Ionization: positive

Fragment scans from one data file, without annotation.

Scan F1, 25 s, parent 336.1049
Other peaks (≤ 10 %): 56.0621 / 79.0211 / 86.0399 / 152.9668 / 175.9584 / 197.9733 / 198.1915 / 220.0799 / 284.0334. Main peaks (> 10 %): 101.9499 / 119.9602 / 134.9564 / 137.9709 / 150.9510.

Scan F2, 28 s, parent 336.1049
Other peaks (≤ 10 %): 71.0725 / 101.9499 / 134.9563 / 246.8591. Main peaks (> 10 %): 178.9460 / 179.9636 / 196.9550 / 197.9742 / 215.9847 / 336.1043.

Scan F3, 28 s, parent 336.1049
Other peaks (≤ 10 %): 112.0772 / 152.9487 / 153.1786 / 197.9746 / 267.1546. Main peaks (> 10 %): 101.9498 / 119.9601 / 134.9561 / 150.9504.

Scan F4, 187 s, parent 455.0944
Main peaks (> 10 %): 64.9947 / 74.8929 / 85.9830 / 88.0875 / 220.0839 / 220.1049 / 263.0745 / 329.0512 / 345.8744 / 396.1182.

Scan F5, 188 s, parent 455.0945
Main peaks (> 10 %): 50.9906 / 58.3690 / 69.6485 / 77.5747 / 129.7505 / 187.5517 / 215.6094 / 329.0498.

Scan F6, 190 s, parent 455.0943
Main peaks (> 10 %): 95.0852 / 119.0859 / 133.1015 / 220.0992 / 329.0504 / 369.7543.

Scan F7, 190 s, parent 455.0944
Other peaks (≤ 10 %): 126.0183 / 163.1482 / 185.0420 / 217.1971. Main peaks (> 10 %): 95.0855 / 107.0858 / 109.1015 / 119.0855 / 121.1013 / 133.1014 / 135.1170 / 149.1323 / 159.1162 / 161.1321 / 189.1640 / 191.1797 / 201.1644 / 203.1803 / 205.1945 / 219.1747 / 293.0409 / 455.0909.

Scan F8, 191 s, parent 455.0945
Main peaks (> 10 %): 81.0699 / 93.0698 / 95.0855 / 105.0699 / 107.0855 / 109.1011 / 119.0855 / 121.1011 / 133.1009 / 135.1168 / 145.1011 / 147.1166 / 149.1326 / 159.1166 / 161.1322 / 175.1482 / 187.1482 / 189.1634 / 191.1792 / 201.1635 / 203.1795 / 219.1742.

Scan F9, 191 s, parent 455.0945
Main peaks (> 10 %): 67.0543 / 69.0699 / 79.0543 / 81.0699 / 91.0542 / 93.0698 / 95.0855 / 105.0699 / 107.0855 / 109.1011 / 119.0855 / 121.1011 / 131.0852 / 133.1010 / 135.1167 / 145.1012 / 147.1167 / 159.1167 / 161.1324 / 173.1326 / 189.1639 / 201.1633.

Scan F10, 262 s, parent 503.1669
Main peaks (> 10 %): 233.9615 / 275.8731 / 286.2819 / 304.2551.

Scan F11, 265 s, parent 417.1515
Main peaks (> 10 %): 66.0518 / 189.0722 / 215.8890 / 399.1396 / 417.1506.

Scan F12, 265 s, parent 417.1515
Main peaks (> 10 %): 51.9833 / 95.7973 / 111.7867 / 184.6944 / 189.5978 / 220.0959 / 263.2083 / 310.6524.

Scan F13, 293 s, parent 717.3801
Other peaks (≤ 10 %): 220.0835. Main peaks (> 10 %): 251.0886.

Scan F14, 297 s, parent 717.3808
Other peaks (≤ 10 %): 62.9480 / 62.9642 / 111.1052 / 320.9443 / 411.6819. Main peaks (> 10 %): 251.0882.

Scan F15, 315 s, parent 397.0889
Main peaks (> 10 %): 60.2067 / 63.4297 / 63.4638 / 94.8090 / 159.1540 / 189.6843 / 220.0917 / 354.4005.

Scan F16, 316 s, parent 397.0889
Main peaks (> 10 %): 50.9683 / 139.0065 / 173.7860 / 203.0319 / 216.0842 / 365.0627 / 397.0845.

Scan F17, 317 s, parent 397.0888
Main peaks (> 10 %): 71.9037 / 76.0480 / 203.0299 / 216.0898 / 240.8168 / 321.0744 / 353.0957 / 365.0597.

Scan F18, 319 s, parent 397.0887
Main peaks (> 10 %): 216.0823 / 252.0321 / 271.1557 / 354.1551.

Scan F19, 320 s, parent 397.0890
Main peaks (> 10 %): 120.9364 / 130.1471 / 167.0968 / 216.0749 / 216.0988.

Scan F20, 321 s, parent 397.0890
Main peaks (> 10 %): 59.9493 / 78.0226 / 203.0297 / 203.8141 / 220.0968 / 270.0370 / 358.8912 / 365.0625.

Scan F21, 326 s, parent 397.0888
Main peaks (> 10 %): 94.9828 / 98.0377 / 135.0797 / 140.0906 / 181.1202 / 220.1051 / 298.7352.

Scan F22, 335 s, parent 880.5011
Other peaks (≤ 10 %): 226.0685 / 253.2598. Main peaks (> 10 %): 203.0525 / 244.0788 / 497.3598 / 515.3703 / 659.4133 / 677.4208 / 700.4382 / 718.4495 / 880.5034.

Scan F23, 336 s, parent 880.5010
Other peaks (≤ 10 %): 210.0684 / 220.1123 / 304.2467 / 340.6974 / 659.4080 / 700.4366. Main peaks (> 10 %): 677.4225 / 718.4405 / 880.5007.

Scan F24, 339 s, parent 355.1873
Other peaks (≤ 10 %): 327.1919. Main peaks (> 10 %): 355.1874.

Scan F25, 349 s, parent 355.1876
Main peaks (> 10 %): 79.9659 / 137.9852 / 218.8674 / 355.1855.
